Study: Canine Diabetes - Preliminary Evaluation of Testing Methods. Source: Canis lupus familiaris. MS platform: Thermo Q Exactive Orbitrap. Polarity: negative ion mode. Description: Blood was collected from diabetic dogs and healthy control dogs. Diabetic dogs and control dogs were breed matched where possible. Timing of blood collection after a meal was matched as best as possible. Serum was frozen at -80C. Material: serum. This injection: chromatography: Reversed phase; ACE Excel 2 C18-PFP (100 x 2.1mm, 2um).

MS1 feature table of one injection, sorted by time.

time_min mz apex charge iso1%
13.47 478.2937 8.2e4 - -
13.47 116.8946 7.3e4 - -
13.49 719.5345 7.6e4 - -
13.49 112.9986 1.5e5 - -
13.51 295.2277 1.2e5 1 20
13.52 309.1739 1.3e5 1 17
13.52 362.8753 8.6e4 - -
13.53 189.9315 1.9e5 - -
13.53 87.0083 1.6e5 - -
13.53 99.9255 2.6e5 - -
13.54 345.1319 1.0e5 1 23
13.54 297.2433 1.4e5 1 17
13.55 530.3019 4.2e5 1 27
13.55 688.2612 8.2e4 1 39
13.55 612.2609 6.0e5 1 39
13.55 608.3180 5.7e5 1 32
13.55 480.3059 1.4e5 1 30
13.55 680.2487 8.2e4 1 45
13.56 107.0441 1.1e5 - -
13.57 99.9254 2.4e5 - -
13.57 109.0406 2.2e5 - -
13.57 145.0518 1.4e5 - -
13.57 136.0516 1.1e5 - -
13.57 122.0361 9.8e4 - -
13.57 163.0625 9.7e4 - -
13.57 120.0567 9.4e4 - -
13.57 134.0359 7.8e4 - -
13.58 566.3462 4.3e5 1 30
13.60 295.2277 1.7e5 1 22
13.60 99.9254 2.5e5 - -
13.63 116.9613 8.4e4 - -
13.63 112.9986 1.3e5 - -
13.63 478.2939 4.2e5 1 26
13.63 267.1964 9.3e4 1 23
13.64 116.8963 8.6e4 - -
13.66 353.2003 8.7e4 - -
13.69 313.2385 7.3e4 1 12
13.70 96.9693 1.1e5 - -
13.71 116.9614 9.2e4 1 9
13.72 312.1718 9.2e4 - -
13.73 92.0250 2.2e5 - -
13.74 634.3336 2.1e5 1 30
13.74 556.3172 1.5e5 1 31
13.74 638.2766 2.4e5 1 40
13.76 311.1686 4.7e5 - -
13.76 112.9986 1.3e5 - -
13.78 116.8944 9.1e4 - -
13.79 89.0240 1.2e5 - -
13.80 117.0599 7.6e4 - -
13.81 112.9987 1.2e5 - -
13.81 231.9315 3.6e5 - -
13.83 146.9659 8.6e4 - -
13.84 117.0607 8.6e4 - -
13.84 748.5693 8.4e4 - -
13.85 99.9254 2.7e5 - -
13.88 313.2383 7.9e4 1 12
13.90 165.0407 6.3e5 - -
13.91 92.0250 2.0e5 - -
13.92 145.9417 1.3e5 - -
13.92 319.2276 4.3e5 1 20
13.92 112.9986 1.3e5 - -
13.94 99.9254 2.7e5 - -
13.95 747.5657 1.5e5 - -
13.95 116.8967 9.3e4 - -
13.96 116.9635 9.4e4 - -
13.99 116.8949 1.1e5 - -
13.99 99.9254 2.9e5 - -
14.00 592.3619 7.6e4 1 42
14.02 99.9254 2.9e5 - -
14.07 112.9986 1.2e5 - -
14.09 554.3461 2.1e5 1 31
14.09 99.9254 2.9e5 - -
14.11 92.0250 2.4e5 - -
14.12 299.2590 1.2e5 1 24
14.13 112.9987 1.2e5 - -
14.13 116.8951 1.2e5 - -
14.15 99.9254 3.0e5 - -
14.15 361.2052 1.5e5 1 20
14.15 120.9965 8.8e4 - -
14.16 92.0066 2.1e5 - -
14.16 745.5504 1.4e5 - -
14.18 205.9662 8.4e4 - -
14.19 271.2279 8.4e4 1 10
14.19 116.8959 1.2e5 - -
14.20 99.9254 3.1e5 - -
14.22 870.5476 7.3e4 - -
14.23 116.9617 1.2e5 - -
14.23 117.0602 8.6e4 - -
14.24 116.7950 7.3e4 - -
14.25 99.9254 3.1e5 - -
14.25 116.8949 1.3e5 - -
14.25 299.2590 2.5e5 1 20
14.26 131.0362 2.1e5 - -
14.26 122.0360 1.6e5 - -
14.26 148.0517 8.2e4 - -
14.26 117.0201 7.9e4 - -
14.27 293.1788 2.1e5 - -
14.27 102.9330 1.8e5 - -
14.28 480.3097 1.7e5 - -
14.31 325.1841 3.7e5 1 22
14.31 116.9622 1.3e5 - -
14.32 212.9107 1.3e5 - -
14.33 299.2590 4.0e5 1 21
14.36 102.9323 1.8e5 - -
14.38 99.9254 3.2e5 - -
14.40 167.8366 9.5e4 - -
14.40 171.8314 7.5e4 - -
14.43 116.7952 7.3e4 - -
14.44 570.3680 8.4e4 - -
14.44 636.3494 7.2e4 - -
14.44 117.0604 8.8e4 - -
14.45 102.9328 1.7e5 - -
14.45 640.2924 1.4e5 - -
14.48 580.2347 9.6e4 1 41
14.49 99.9254 3.2e5 - -
14.50 116.7948 7.7e4 - -
14.50 117.0606 1.0e5 - -
14.51 112.9986 1.1e5 - -
14.53 894.5482 9.8e4 - -
14.53 199.8508 1.0e5 - -
14.56 102.9325 1.8e5 - -
14.58 99.9254 3.2e5 - -
14.59 875.4933 7.1e4 - -
14.63 560.3306 1.2e5 - -
14.63 571.3707 1.0e5 - -
14.63 636.3495 4.6e5 1 32
14.63 132.0567 1.2e5 - -
14.63 205.9663 1.1e5 - -
14.63 203.9392 1.1e5 - -
14.63 716.2924 8.5e4 - -
14.63 205.9372 8.5e4 - -
14.63 148.0517 7.8e4 - -
14.64 508.3369 1.3e5 - -
14.64 558.3333 3.3e5 1 32
14.65 708.2802 1.1e5 1 51
14.66 508.3326 1.0e5 - -
14.71 93.0073 9.1e4 - -
14.73 299.2590 1.2e5 1 21
14.73 117.0599 7.5e4 - -
14.75 116.9635 1.3e5 - -
14.75 102.9325 1.7e5 - -
14.79 874.4904 1.1e5 - -
14.79 116.7958 7.5e4 - -
14.80 694.4552 8.0e4 - -
14.81 832.6061 1.2e5 - -
14.81 241.0560 8.0e4 - -
14.81 165.0407 1.7e5 - -
14.81 240.0595 1.4e5 - -
14.81 223.0279 8.2e4 - -
14.81 509.1240 8.0e4 - -
14.82 99.9254 3.4e5 - -
14.84 339.1997 1.1e5 - -
14.84 345.1858 7.4e4 1 34
14.85 853.5797 5.5e5 - -
14.87 110.0360 2.3e5 - -
14.87 138.0671 7.2e4 - -
14.87 150.0671 7.1e4 - -
14.88 107.0361 4.6e5 - -
14.88 109.0406 3.9e5 - -
14.88 92.0250 3.2e5 - -
14.88 145.0518 2.6e5 - -
14.88 122.0360 1.8e5 - -
14.88 120.0567 1.7e5 - -
14.88 136.0515 1.7e5 - -
14.88 163.0625 1.6e5 - -
14.88 124.0516 1.4e5 - -
14.88 132.0566 1.4e5 - -
14.88 133.0519 1.3e5 - -
14.88 91.0297 1.2e5 - -
14.88 118.0409 1.1e5 - -
14.88 134.0359 1.1e5 - -
14.88 121.0520 1.1e5 - -
14.88 148.0517 9.8e4 - -
14.88 123.0564 8.9e4 - -
14.88 108.0202 8.8e4 - -
14.88 107.0250 8.4e4 - -
14.88 149.0465 7.8e4 - -
14.88 147.0674 7.2e4 - -
14.89 898.4913 1.8e5 - -
14.92 925.5094 7.6e4 - -
14.95 899.4941 1.1e5 1 79
14.97 99.9254 3.2e5 - -
14.97 116.8948 1.6e5 - -
14.98 92.0250 3.1e5 - -
14.98 155.8656 1.2e5 - -
14.99 153.8685 1.8e5 - -
14.99 197.8078 9.2e4 - -
15.00 116.7953 8.3e4 - -
15.00 117.0599 1.1e5 - -
15.05 148.0516 8.5e4 - -
15.07 99.9254 3.2e5 - -
15.07 117.0599 1.0e5 - -
15.07 116.7953 9.2e4 - -
15.08 297.2432 7.2e4 1 14
15.09 271.2278 1.6e5 1 18
15.11 116.9614 1.7e5 - -
15.12 924.5069 1.2e5 - -
15.12 116.7953 7.4e4 - -
15.19 99.9254 3.2e5 - -
15.19 136.0515 1.6e5 - -
